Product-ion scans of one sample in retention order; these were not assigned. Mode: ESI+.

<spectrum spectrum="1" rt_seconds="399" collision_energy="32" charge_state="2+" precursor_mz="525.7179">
<mass>84.044 84.081 86.096 88.041 101.071 102.056 106.050 110.072 120.081 128.767 129.066 129.102 136.076 201.125 235.119 253.124 261.062 301.149 319.140 480.931 517.249 661.362 662.335</mass>
<ab>30 34 53 11 8 10 22 100 91 7 9 43 11 17 14 10 10 9 10 9 16 17 12</ab>
</spectrum>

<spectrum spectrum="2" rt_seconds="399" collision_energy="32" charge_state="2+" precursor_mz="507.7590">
<mass>72.081 74.060 84.045 84.081 86.096 102.055 110.071 120.066 129.103 130.066 130.087 140.071 147.113 167.082 185.092 195.077 201.124 209.091 213.087 226.119 241.082 244.131 253.094 259.092 261.156 324.118 332.193 333.192 342.129 431.262 471.172 482.158 544.347 584.258 673.398 787.307</mass>
<ab>21 12 48 27 50 95 50 26 75 13 18 28 35 14 18 23 99 12 25 25 44 17 16 39 41 21 100 11 28 63 52 12 28 23 15 16</ab>
</spectrum>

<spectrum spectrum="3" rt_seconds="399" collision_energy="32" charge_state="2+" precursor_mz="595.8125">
<mass>84.045 84.081 86.097 101.071 102.055 110.072 129.102 136.076 165.055 182.081 185.165 200.104 235.144 239.151 241.083 247.108 256.177 258.110 293.113 311.126 369.262 376.724 440.757 505.280 505.774 553.339 653.408 681.403 724.448 752.446 852.496 880.504 881.507 1009.539 1169.348 1170.333</mass>
<ab>83 20 58 50 30 45 26 100 32 80 16 19 18 70 16 23 49 12 72 14 31 18 20 30 15 13 17 48 20 43 14 47 19 19 80 13</ab>
</spectrum>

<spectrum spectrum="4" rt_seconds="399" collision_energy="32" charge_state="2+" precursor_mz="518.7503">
<mass>72.081 84.045 84.081 86.096 98.097 102.055 110.072 112.113 120.081 129.103 129.139 130.050 130.085 136.076 140.070 147.113 185.094 195.078 201.125 213.088 241.081 244.131 259.094 261.155 324.122 342.131 354.176 364.114 391.294 436.218 471.176 493.156 510.241 518.751 584.252 890.385</mass>
<ab>3 7 19 5 2 12 10 3 7 13 3 2 5 2 4 5 3 2 2 3 4 2 4 3 3 3 4 2 2 3 6 4 2 100 3 4</ab>
</spectrum>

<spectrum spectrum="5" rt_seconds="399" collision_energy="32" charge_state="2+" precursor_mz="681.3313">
<mass>101.071 102.054 105.066 110.072 124.040 129.103 136.076 141.066 147.077 159.076 187.071 197.128 216.098 219.135 226.119 239.151 272.122 329.182 355.162 558.284 563.257 563.761 572.267 614.813 615.304 628.808 629.314 671.602 672.321 672.807 675.299 675.621 681.322 928.437 1015.472 1143.528</mass>
<ab>47 25 12 64 13 53 29 29 12 41 33 13 32 43 16 16 13 14 16 19 18 13 33 21 24 40 18 14 22 13 13 17 100 27 16 34</ab>
</spectrum>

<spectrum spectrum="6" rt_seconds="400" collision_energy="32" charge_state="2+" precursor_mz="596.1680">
<mass>84.044 84.081 86.096 101.071 102.055 110.072 129.102 136.076 165.055 182.082 200.104 231.098 235.146 239.151 241.083 247.107 256.178 258.109 293.113 311.126 369.263 376.722 440.750 505.277 505.777 596.166 681.401 682.392 724.431 752.436 753.447 852.493 880.496 881.508 1169.363 1170.328</mass>
<ab>21 6 18 11 7 12 8 30 7 17 4 3 8 14 4 6 10 3 16 3 7 5 5 7 4 100 9 3 5 8 4 3 10 5 21 12</ab>
</spectrum>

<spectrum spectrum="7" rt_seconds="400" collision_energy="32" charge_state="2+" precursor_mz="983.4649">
<mass>156.077 157.098 167.081 185.092 195.087 207.124 216.098 224.103 235.119 242.116 301.137 305.136 311.135 319.140 329.145 448.220 504.218 526.228 544.234 553.264 632.314 636.316 733.368 817.396 870.436 871.419 871.898 892.959 893.417 954.455 974.456 974.947 975.447 983.456 1051.507 1052.517</mass>
<ab>2 3 2 3 2 2 2 4 5 2 3 2 3 8 4 2 2 2 3 2 2 2 2 5 3 4 2 2 2 2 3 4 2 100 9 4</ab>
</spectrum>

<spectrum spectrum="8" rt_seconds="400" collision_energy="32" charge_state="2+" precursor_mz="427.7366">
<mass>69.871 70.065 84.044 84.081 110.072 129.103 130.050 136.076 150.078 195.087 263.293 319.143 401.214 409.729 410.108 410.216 410.719 418.730 419.234 504.258</mass>
<ab>12 21 27 79 62 13 14 24 35 20 13 16 21 21 13 64 18 100 57 21</ab>
</spectrum>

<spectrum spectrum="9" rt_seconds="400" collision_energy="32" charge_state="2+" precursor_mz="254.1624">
<mass>55.055 78.988 79.055 81.070 84.959 99.080 114.102 154.803 181.923 223.064 236.151 240.936 245.158 281.395 288.197 347.244</mass>
<ab>11 11 12 100 14 80 100 11 11 14 26 20 34 13 48 35</ab>
</spectrum>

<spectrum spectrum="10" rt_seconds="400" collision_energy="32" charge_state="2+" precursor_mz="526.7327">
<mass>83.061 84.045 84.081 86.097 87.055 101.071 102.055 106.050 110.072 120.081 129.102 136.077 156.077 166.061 182.080 185.093 201.124 235.120 392.189 418.178 431.656 432.158 454.167 462.682 477.735 495.717 496.208 504.720 505.220 517.245 517.731 518.221 518.719 662.335 662.831 817.402</mass>
<ab>6 28 59 18 6 7 11 15 100 53 49 13 9 8 7 6 8 18 7 9 6 7 9 13 7 10 12 17 11 10 38 36 7 17 9 8</ab>
</spectrum>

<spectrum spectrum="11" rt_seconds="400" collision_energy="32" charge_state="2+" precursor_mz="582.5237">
<mass>84.044 84.081 86.096 101.071 105.065 110.071 111.075 120.081 129.102 136.076 145.061 156.077 157.098 166.060 185.092 186.090 207.124 214.082 216.097 223.111 235.119 301.123 319.140 320.142 521.252 521.583 527.253 527.591 575.601 575.935 779.867 780.362 823.379 823.882 824.388 1052.498</mass>
<ab>22 13 10 19 8 100 9 24 20 18 17 14 42 9 28 9 8 8 13 10 21 11 25 11 17 8 14 8 13 12 33 24 55 39 12 7</ab>
</spectrum>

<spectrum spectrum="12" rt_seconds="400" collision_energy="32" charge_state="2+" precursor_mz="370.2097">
<mass>84.045 195.077 436.317 463.316 481.328</mass>
<ab>100 21 15 29 15</ab>
</spectrum>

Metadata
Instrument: Thermo Q Exactive HF-X Orbitrap
Run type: pooled QC
Run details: material: Seminal plasma; chromatography: Reversed phase; Acquity UPLC HSS T3 C18 (100 x 2.1mm, 1.8um)
Project: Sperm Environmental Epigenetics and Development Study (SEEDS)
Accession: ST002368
